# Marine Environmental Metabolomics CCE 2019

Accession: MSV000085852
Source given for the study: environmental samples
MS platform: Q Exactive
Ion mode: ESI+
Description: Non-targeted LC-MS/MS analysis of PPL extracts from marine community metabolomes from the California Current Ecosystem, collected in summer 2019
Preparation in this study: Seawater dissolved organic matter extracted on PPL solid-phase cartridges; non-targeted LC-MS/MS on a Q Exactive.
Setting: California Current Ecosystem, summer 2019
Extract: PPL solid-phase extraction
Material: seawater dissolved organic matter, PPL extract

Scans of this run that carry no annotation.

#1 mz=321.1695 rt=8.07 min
peak_list:
- [81.0705, 553]
- [93.0704, 371]
- [95.0861, 405]
- [107.0860, 467]
- [133.1014, 377]
- [145.1011, 418]
- [159.1171, 401]
- [173.0959, 434]
- [173.1325, 356]
- [187.1119, 397]
- [201.1275, 375]
- [229.1223, 398]
- [243.1379, 613]
- [257.1541, 543]
- [261.1483, 473]
- [275.1647, 510]
- [303.1596, 759]
- [321.1705, 999]

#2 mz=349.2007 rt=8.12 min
peak_list:
- [81.0705, 999]
- [93.0704, 728]
- [95.0861, 554]
- [105.0703, 470]
- [107.0859, 701]
- [109.1016, 436]
- [119.0857, 435]
- [121.1013, 457]
- [159.1167, 426]
- [229.1223, 563]
- [243.1384, 546]
- [257.1542, 425]
- [271.1333, 603]
- [289.1439, 442]
- [303.1596, 435]
- [331.1538, 552]
- [331.1911, 625]
- [349.2009, 968]

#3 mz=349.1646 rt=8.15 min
peak_list:
- [81.0705, 999]
- [93.0704, 769]
- [95.0860, 674]
- [105.0703, 500]
- [107.0860, 774]
- [109.1016, 503]
- [119.0857, 614]
- [121.1015, 483]
- [145.1012, 517]
- [159.1168, 512]
- [229.1222, 609]
- [243.1384, 668]
- [271.1331, 614]
- [285.1850, 478]
- [289.1439, 520]
- [331.1534, 617]
- [331.1908, 839]
- [349.1633, 930]

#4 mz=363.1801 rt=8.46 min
peak_list:
- [81.0705, 579]
- [93.0703, 577]
- [95.0861, 471]
- [107.0859, 404]
- [109.0651, 397]
- [119.0858, 453]
- [133.1013, 446]
- [157.1011, 411]
- [171.1170, 413]
- [187.1121, 409]
- [243.1382, 467]
- [257.1533, 554]
- [285.1487, 620]
- [299.1641, 475]
- [303.1588, 535]
- [317.1743, 412]
- [345.1694, 657]
- [363.1796, 999]

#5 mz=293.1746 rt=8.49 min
peak_list:
- [81.0705, 669]
- [83.0497, 443]
- [84.0814, 685]
- [95.0859, 385]
- [107.0859, 413]
- [135.1170, 454]
- [145.1012, 393]
- [149.0961, 376]
- [159.1168, 372]
- [173.0964, 378]
- [173.1325, 385]
- [187.1118, 407]
- [215.1429, 391]
- [233.1167, 413]
- [233.1532, 387]
- [261.1491, 406]
- [275.1643, 532]
- [293.1748, 999]

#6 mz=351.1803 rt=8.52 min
peak_list:
- [81.0705, 999]
- [84.0813, 836]
- [93.0704, 580]
- [95.0860, 646]
- [107.0860, 666]
- [119.0858, 543]
- [157.1015, 545]
- [171.1167, 584]
- [213.1274, 583]
- [231.1375, 578]
- [245.1533, 601]
- [259.1330, 805]
- [273.1485, 925]
- [287.1643, 620]
- [301.1432, 549]
- [319.1543, 756]
- [333.1695, 879]
- [351.1847, 670]

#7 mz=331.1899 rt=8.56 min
peak_list:
- [81.0706, 281]
- [95.0860, 273]
- [107.0858, 278]
- [119.0860, 291]
- [157.1012, 285]
- [171.1170, 262]
- [173.0960, 266]
- [183.1173, 284]
- [225.1275, 285]
- [229.1223, 297]
- [253.1586, 286]
- [271.1337, 265]
- [271.1689, 305]
- [285.1487, 285]
- [285.1851, 307]
- [313.1438, 296]
- [313.1801, 557]
- [331.1905, 999]

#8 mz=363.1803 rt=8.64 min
peak_list:
- [81.0705, 873]
- [91.0547, 467]
- [93.0705, 604]
- [95.0860, 551]
- [107.0859, 674]
- [115.0757, 614]
- [119.0856, 518]
- [133.1012, 487]
- [135.0805, 532]
- [143.0705, 999]
- [161.0962, 476]
- [173.0965, 476]
- [225.1277, 464]
- [243.1379, 581]
- [285.1489, 687]
- [331.1546, 559]
- [345.1698, 563]
- [363.1794, 993]

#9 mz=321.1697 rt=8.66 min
peak_list:
- [81.0705, 592]
- [93.0704, 347]
- [95.0860, 399]
- [107.0860, 454]
- [133.1013, 353]
- [145.1010, 387]
- [159.1169, 422]
- [173.0961, 355]
- [173.1330, 349]
- [187.1118, 380]
- [201.1271, 382]
- [215.1430, 386]
- [229.1218, 359]
- [243.1384, 594]
- [261.1478, 530]
- [275.1652, 354]
- [303.1595, 604]
- [321.1704, 999]

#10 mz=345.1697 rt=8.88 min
peak_list:
- [81.0705, 551]
- [84.0814, 284]
- [93.0705, 468]
- [95.0861, 424]
- [107.0859, 361]
- [109.1014, 240]
- [119.0858, 300]
- [137.1325, 258]
- [145.1010, 268]
- [155.1068, 256]
- [157.1012, 269]
- [225.1268, 262]
- [239.1433, 237]
- [285.1490, 359]
- [299.1642, 378]
- [327.1588, 409]
- [327.1962, 243]
- [345.1693, 999]

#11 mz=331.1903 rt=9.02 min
peak_list:
- [81.0704, 269]
- [84.0814, 252]
- [93.0703, 169]
- [95.0859, 201]
- [107.0859, 219]
- [119.0857, 174]
- [121.1014, 171]
- [133.1013, 174]
- [157.1012, 182]
- [161.0965, 158]
- [171.1168, 207]
- [183.1168, 166]
- [211.1125, 150]
- [229.1224, 171]
- [271.1681, 193]
- [285.1851, 245]
- [313.1801, 344]
- [331.1905, 999]

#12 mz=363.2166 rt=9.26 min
peak_list:
- [81.0705, 999]
- [83.0862, 403]
- [84.0814, 455]
- [93.0704, 441]
- [95.0861, 926]
- [105.0703, 395]
- [107.0859, 513]
- [109.1016, 687]
- [119.0858, 451]
- [145.1014, 429]
- [155.1067, 751]
- [156.1101, 605]
- [157.1011, 387]
- [203.1430, 450]
- [285.1495, 485]
- [313.1805, 418]
- [345.2072, 386]
- [363.2169, 755]

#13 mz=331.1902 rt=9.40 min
peak_list:
- [81.0705, 313]
- [84.0813, 259]
- [93.0704, 158]
- [95.0859, 219]
- [105.0703, 168]
- [107.0858, 220]
- [119.0857, 192]
- [133.1012, 175]
- [143.0855, 154]
- [151.0754, 274]
- [157.1011, 168]
- [193.0863, 235]
- [211.1119, 215]
- [229.1223, 244]
- [271.1685, 180]
- [285.1853, 257]
- [313.1802, 394]
- [331.1908, 999]

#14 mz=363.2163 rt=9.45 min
peak_list:
- [81.0705, 556]
- [84.0813, 298]
- [93.0704, 299]
- [95.0861, 449]
- [107.0859, 378]
- [109.0651, 354]
- [119.0859, 331]
- [121.1012, 313]
- [129.0549, 615]
- [133.1012, 384]
- [145.1012, 279]
- [157.1012, 286]
- [161.0959, 287]
- [187.1117, 295]
- [266.0938, 476]
- [331.1905, 308]
- [345.2070, 324]
- [363.2167, 999]

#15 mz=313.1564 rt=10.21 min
peak_list:
- [81.0705, 961]
- [85.0654, 626]
- [91.0547, 628]
- [95.0862, 999]
- [105.0703, 619]
- [107.0859, 647]
- [119.0858, 766]
- [129.0703, 634]
- [131.0859, 804]
- [133.1015, 660]
- [143.0857, 907]
- [145.1012, 855]
- [157.1012, 876]
- [183.1172, 618]
- [197.1328, 849]
- [199.1483, 801]
- [245.1537, 804]
- [281.1309, 736]

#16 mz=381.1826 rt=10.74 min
peak_list:
- [81.0704, 667]
- [91.0548, 550]
- [93.0705, 815]
- [95.0497, 999]
- [95.0860, 734]
- [105.0702, 675]
- [107.0862, 677]
- [119.0859, 607]
- [121.1013, 596]
- [133.1013, 841]
- [135.1167, 612]
- [145.1013, 488]
- [149.0963, 700]
- [157.1010, 538]
- [173.0965, 590]
- [201.1283, 489]
- [239.0833, 781]
- [363.2333, 600]

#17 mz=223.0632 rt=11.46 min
peak_list:
- [93.0702, 101]
- [97.0649, 122]
- [109.0766, 128]
- [110.0715, 102]
- [111.0220, 94]
- [111.0921, 147]
- [112.9676, 104]
- [114.1031, 120]
- [119.0860, 96]
- [121.1015, 110]
- [136.0873, 132]
- [149.0237, 138]
- [149.0967, 98]
- [163.0985, 96]
- [163.1118, 296]
- [177.1136, 199]
- [183.8612, 95]
- [223.0636, 999]
